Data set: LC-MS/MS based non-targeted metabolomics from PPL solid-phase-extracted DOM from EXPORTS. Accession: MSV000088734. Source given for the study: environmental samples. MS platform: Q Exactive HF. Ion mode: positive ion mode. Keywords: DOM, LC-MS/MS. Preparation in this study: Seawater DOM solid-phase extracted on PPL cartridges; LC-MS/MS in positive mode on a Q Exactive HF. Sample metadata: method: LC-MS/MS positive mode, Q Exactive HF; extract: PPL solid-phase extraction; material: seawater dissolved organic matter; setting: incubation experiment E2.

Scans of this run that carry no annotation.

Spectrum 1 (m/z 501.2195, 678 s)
57.0708(44)
57.9892(38)
74.0971(1000)
154.0721(43)
164.0150(53)
298.8400(44)
303.3362(139)
358.4099(52)

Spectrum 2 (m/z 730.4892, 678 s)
57.0706(34)
74.0971(1000)
147.1854(121)
183.1624(895)
185.1595(156)
197.9888(25)
217.0682(192)
251.1422(26)
292.2278(61)
303.3256(59)

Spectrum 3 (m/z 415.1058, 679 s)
73.0473(45)
74.0971(102)
80.9485(274)
91.0580(83)
114.9812(29)
116.8756(31)
145.9535(30)
171.0131(49)
312.6979(28)
344.9771(94)
357.1473(1000)
398.1740(58)

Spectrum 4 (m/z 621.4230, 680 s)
74.0970(1000)
81.0031(24)
147.1851(98)
183.1625(476)
185.1595(87)
303.3252(51)
349.6767(25)
579.4689(28)
621.4164(56)

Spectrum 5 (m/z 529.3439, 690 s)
74.0971(182)
236.0715(61)
303.3270(77)
427.5064(53)
529.3392(1000)

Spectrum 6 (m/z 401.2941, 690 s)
62.9309(21)
74.0970(1000)
80.9482(100)
89.0601(23)
90.9770(25)
129.9880(48)
135.0890(21)
147.1857(59)
183.1624(146)

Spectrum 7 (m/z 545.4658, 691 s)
74.0969(819)
177.1142(419)
447.2987(480)
513.4393(1000)

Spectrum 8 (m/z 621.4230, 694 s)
74.0971(1000)
147.1851(134)
183.1624(644)
185.1587(126)
299.2024(59)
303.2998(79)
303.3376(182)
309.8741(61)
534.4708(65)
601.6489(58)
621.4156(71)

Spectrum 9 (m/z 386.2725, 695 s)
57.0706(169)
74.0971(1000)
91.9237(30)
301.3478(33)

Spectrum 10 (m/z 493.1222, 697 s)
74.0968(213)
78.0118(37)
95.9110(36)
279.0442(37)
303.3193(73)
357.1471(1000)
395.1840(43)
398.1758(45)

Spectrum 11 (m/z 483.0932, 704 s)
80.9484(201)
82.9450(56)
89.0603(58)
354.2961(51)
357.1472(1000)
442.2978(126)

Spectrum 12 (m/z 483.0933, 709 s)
65.9453(47)
80.9485(195)
82.9448(40)
89.0598(78)
223.2165(47)
302.8305(49)
303.3368(58)
357.1476(1000)
383.3177(46)
398.1752(56)

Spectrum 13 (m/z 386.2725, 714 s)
57.0705(141)
74.0970(1000)
216.9193(198)
303.3203(96)

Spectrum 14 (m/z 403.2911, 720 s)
57.0706(46)
74.0971(1000)
80.9483(195)
82.9456(125)
90.9770(82)
183.1629(65)
185.1589(58)
303.3354(53)

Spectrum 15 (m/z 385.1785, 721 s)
62.9822(70)
80.9482(62)
118.0816(56)
131.9079(77)
233.0281(63)
303.3134(123)
303.3481(95)
385.1808(1000)

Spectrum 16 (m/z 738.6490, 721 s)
57.9398(23)
74.0971(112)
82.0702(39)
127.1107(27)
192.8430(21)
196.0458(23)
303.3314(45)
308.3820(25)
457.3761(592)
738.6486(1000)

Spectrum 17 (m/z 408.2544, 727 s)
57.0704(76)
74.0970(1000)
321.9869(59)
335.1643(234)

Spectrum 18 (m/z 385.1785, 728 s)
74.0971(392)
90.9754(70)
385.1805(1000)

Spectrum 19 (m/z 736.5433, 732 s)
57.0707(79)
74.0971(1000)
77.9261(54)
134.8486(53)
204.8849(68)
224.0173(57)
254.1618(60)
303.3258(155)
357.1489(250)
495.2646(78)

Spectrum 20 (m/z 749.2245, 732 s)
357.1466(175)
537.4535(31)
565.1393(31)
599.1110(83)
614.1323(872)
646.1233(55)
691.3032(31)
749.2237(1000)

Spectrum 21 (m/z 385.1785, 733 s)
74.0969(205)
172.9460(64)
196.9374(64)
217.2414(108)
217.2663(409)
303.3090(100)
303.3408(97)
385.1811(1000)

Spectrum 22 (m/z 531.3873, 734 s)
59.0415(60)
80.9485(55)
357.1443(204)
434.1571(52)
531.3877(1000)

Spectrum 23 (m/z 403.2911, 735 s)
55.0808(46)
62.9818(62)
65.9358(52)
67.0835(53)
70.8904(47)
74.0970(1000)
80.9486(288)
82.9452(177)
182.1498(63)
183.1618(51)
303.3379(191)
319.8540(53)

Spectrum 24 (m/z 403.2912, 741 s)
58.0606(53)
62.8956(55)
74.0971(1000)
80.9484(315)
82.9457(161)
89.8696(55)
90.9773(111)
97.0522(54)
129.9879(73)
183.1619(94)
184.0805(54)
239.0813(59)
303.3397(191)

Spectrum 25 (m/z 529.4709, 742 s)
59.0474(48)
62.9825(48)
74.0968(143)
117.0188(47)
129.9876(163)
147.0486(50)
217.8942(159)
217.9203(109)
268.1136(64)
303.3312(73)
383.9270(50)
529.4716(1000)

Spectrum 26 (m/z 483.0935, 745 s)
80.9485(155)
82.9455(60)
89.0603(34)
136.8224(40)
141.9655(31)
146.8572(35)
226.8552(34)
303.3341(56)
357.1469(1000)
357.1870(20)
357.1976(39)

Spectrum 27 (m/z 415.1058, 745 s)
80.9483(222)
82.9458(50)
90.9771(29)
217.0576(137)
303.3359(45)
344.9771(25)
357.1472(1000)
366.7285(26)
398.1712(29)

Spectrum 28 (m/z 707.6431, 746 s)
74.0970(152)
192.8689(60)
232.9667(57)
235.9876(50)
357.1482(113)
449.7096(62)
534.5189(59)
707.6411(1000)

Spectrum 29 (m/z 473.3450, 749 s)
56.0874(80)
74.0970(564)
80.9488(178)
99.0249(54)
357.1455(315)
473.3462(1000)

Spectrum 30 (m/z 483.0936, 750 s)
70.9798(50)
80.9485(163)
82.9454(90)
90.9772(100)
198.9650(44)
303.3247(88)
357.1474(1000)
435.3724(45)

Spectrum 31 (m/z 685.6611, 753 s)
57.0707(110)
74.0971(129)
133.9781(57)
141.1352(60)
142.1589(511)
219.1744(1000)
543.9850(56)
572.1138(66)

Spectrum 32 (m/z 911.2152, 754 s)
73.0476(274)
74.0970(75)
91.0580(353)
104.0925(54)
167.0550(158)
227.0415(54)
239.0952(113)
240.0956(68)
241.0940(53)
300.0609(74)
301.0607(65)
303.3200(156)
357.1474(58)
358.0672(66)
360.0270(126)
361.0289(138)
362.0273(69)
362.8303(65)
581.1600(53)
911.2162(1000)

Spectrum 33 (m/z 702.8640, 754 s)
64.9784(70)
74.0971(81)
80.9484(83)
90.9772(855)
129.9882(198)
158.9642(678)
216.9229(61)
226.9515(1000)
226.9756(74)
603.3486(63)

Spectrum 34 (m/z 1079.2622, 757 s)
217.8678(205)
217.8938(108)
303.3117(87)
303.3454(79)
424.9039(64)
596.1269(54)
1079.2617(1000)

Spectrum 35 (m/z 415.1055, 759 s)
80.9484(270)
82.9453(160)
90.9774(86)
91.0577(72)
171.0142(71)
176.8316(53)
217.9803(125)
218.0072(211)
344.9760(62)
349.7255(56)
357.1475(1000)
383.9383(55)

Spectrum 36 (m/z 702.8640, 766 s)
70.8917(54)
80.9482(65)
90.9772(699)
129.9881(196)
158.9642(584)
226.9516(1000)
265.9633(56)
303.3228(77)
362.9275(65)
371.1627(134)

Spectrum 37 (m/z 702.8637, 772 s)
81.9583(49)
90.9772(681)
129.9879(163)
158.9642(545)
226.9519(1000)
241.3061(47)
265.9628(103)
272.0471(57)
303.3300(135)
311.1238(47)
362.9253(57)
371.1644(118)
408.2337(43)

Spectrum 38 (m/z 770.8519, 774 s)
74.0974(71)
80.9483(81)
90.9771(746)
108.1347(59)
129.9878(167)
158.9641(494)
210.1862(78)
226.9519(1000)
230.1651(60)
362.9269(70)
371.1612(160)
430.7502(61)
495.4099(70)

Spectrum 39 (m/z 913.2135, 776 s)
74.0969(149)
91.0576(85)
116.9339(70)
216.7920(106)
216.8174(373)
303.3293(126)
323.9456(67)
747.1975(59)
913.2148(1000)

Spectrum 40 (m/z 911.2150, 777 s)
73.0474(155)
74.0968(140)
91.0578(228)
167.0551(147)
168.0551(65)
180.1353(47)
223.9129(40)
225.0408(55)
227.0394(64)
240.0958(48)
241.0935(41)
262.9878(47)
266.2588(48)
301.0587(62)
303.3154(88)
303.3495(52)
361.0253(84)
362.0240(63)
514.2672(55)
675.0823(49)
844.2007(44)
911.2143(1000)

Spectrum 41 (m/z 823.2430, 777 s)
90.9766(57)
99.9399(47)
101.0911(46)
115.8812(51)
217.8870(231)
270.2184(50)
303.3249(82)
309.0493(51)
337.7804(47)
357.1454(78)
379.4220(47)
463.1651(50)
688.1502(544)
823.2421(1000)

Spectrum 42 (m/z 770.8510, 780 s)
80.9482(52)
90.9772(699)
129.9875(188)
158.9640(618)
226.9519(1000)
265.9626(79)
362.9261(103)
371.1608(166)
373.7236(60)
464.9647(57)
516.5482(52)

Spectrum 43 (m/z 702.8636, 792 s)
90.9771(657)
129.9877(136)
158.9642(548)
173.1048(32)
216.9240(32)
222.9477(35)
226.9516(1000)
265.9629(66)
362.9279(48)
371.1624(164)
373.1618(49)

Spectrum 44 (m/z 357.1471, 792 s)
83.0633(48)
118.1365(55)
205.9714(51)
303.3372(79)
357.1472(1000)

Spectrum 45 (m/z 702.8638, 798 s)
80.9482(34)
90.9771(693)
129.9876(151)
158.9643(644)
216.9241(38)
226.9514(1000)
265.9622(73)
371.1621(123)

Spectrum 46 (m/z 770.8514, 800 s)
80.9166(43)
90.9771(560)
129.9881(143)
158.9641(614)
216.9408(290)
226.9517(1000)
294.9408(42)
303.3278(92)
331.9531(40)
362.9268(111)
371.1603(182)
403.4362(45)
587.3147(40)

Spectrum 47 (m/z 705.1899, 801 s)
74.0973(45)
90.9773(113)
129.9881(90)
158.9641(50)
192.0068(43)
303.3308(134)
705.1905(1000)

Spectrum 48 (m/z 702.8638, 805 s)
62.9824(32)
63.8904(37)
74.0973(35)
80.9481(42)
90.9771(688)
129.9879(166)
130.0289(30)
158.9641(621)
217.2778(217)
226.9516(1000)
303.3285(66)
362.9262(44)
371.1630(122)
451.7559(40)

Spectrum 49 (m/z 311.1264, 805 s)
80.9809(31)
82.9094(31)
142.9386(1000)
180.0499(36)
184.8891(45)
303.3218(116)
311.1264(462)

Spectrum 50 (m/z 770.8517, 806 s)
53.9580(44)
74.0971(91)
90.9772(546)
119.8433(46)
129.9879(147)
158.9642(592)
218.8115(87)
218.8362(97)
226.9516(1000)
303.3300(62)
362.9259(82)
371.1625(95)
539.2059(41)
623.1793(48)

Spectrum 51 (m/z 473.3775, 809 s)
74.0970(1000)
192.1014(58)
303.3242(198)

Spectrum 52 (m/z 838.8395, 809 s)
73.9926(49)
80.9482(59)
90.9771(557)
129.9878(102)
158.9643(502)
219.1568(201)
219.1786(88)
226.9518(1000)
265.9632(78)
303.3237(78)
362.9264(164)
371.1656(90)
430.9113(67)

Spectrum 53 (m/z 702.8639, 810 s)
74.0970(55)
79.0119(34)
80.9480(44)
90.9771(819)
129.9879(150)
158.9641(645)
213.1657(35)
226.9517(1000)
265.9640(48)
274.0304(36)
303.3120(55)
303.3436(36)
362.9263(58)
371.1621(111)

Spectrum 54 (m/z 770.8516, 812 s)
54.0185(43)
90.9771(789)
116.0341(48)
129.9879(175)
158.9643(643)
179.0234(47)
216.9455(372)
226.9516(1000)
265.9631(76)
297.3716(48)
303.3361(65)
362.9261(119)

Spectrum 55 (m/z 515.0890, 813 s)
57.9131(43)
63.0116(50)
90.9770(115)
142.9388(261)
311.1264(1000)
352.1510(49)
379.1140(62)

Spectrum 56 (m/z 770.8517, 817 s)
74.0970(88)
80.9485(46)
90.9771(594)
104.0618(36)
129.9881(150)
158.9641(607)
183.9279(38)
203.2041(40)
226.9515(1000)
265.9632(70)
294.9401(46)
362.9269(117)
371.1631(86)

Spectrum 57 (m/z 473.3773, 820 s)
54.8624(51)
60.4635(55)
74.0970(1000)
97.6402(51)
98.5884(52)
101.5689(59)
111.2503(56)
115.8158(54)
222.5688(128)

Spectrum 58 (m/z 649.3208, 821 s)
61.8910(34)
476.0197(39)
529.3687(239)
600.2393(35)
649.3169(1000)

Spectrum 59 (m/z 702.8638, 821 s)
80.9482(53)
90.9771(757)
129.9879(186)
139.8845(44)
158.9641(636)
188.8105(34)
217.8446(156)
226.9514(1000)
303.3112(36)
362.9255(61)
368.7590(32)
371.1627(110)
591.5992(35)
650.6396(39)

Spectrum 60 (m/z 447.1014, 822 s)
70.8853(42)
76.9930(42)
90.9771(89)
106.9511(97)
142.9387(394)
303.3152(130)
311.1267(1000)
419.4974(45)

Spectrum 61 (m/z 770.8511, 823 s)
74.0970(64)
90.9771(711)
129.9878(165)
145.8533(39)
156.8105(40)
158.9640(670)
222.9990(46)
226.9515(1000)
265.9618(57)
362.9275(67)
371.1629(138)
430.9132(45)
657.8867(44)

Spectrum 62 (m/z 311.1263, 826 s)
142.9385(1000)
165.1714(25)
234.2436(25)
303.3365(40)
311.1262(531)

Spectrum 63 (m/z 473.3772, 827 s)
57.0706(75)
74.0970(1000)
203.9305(51)
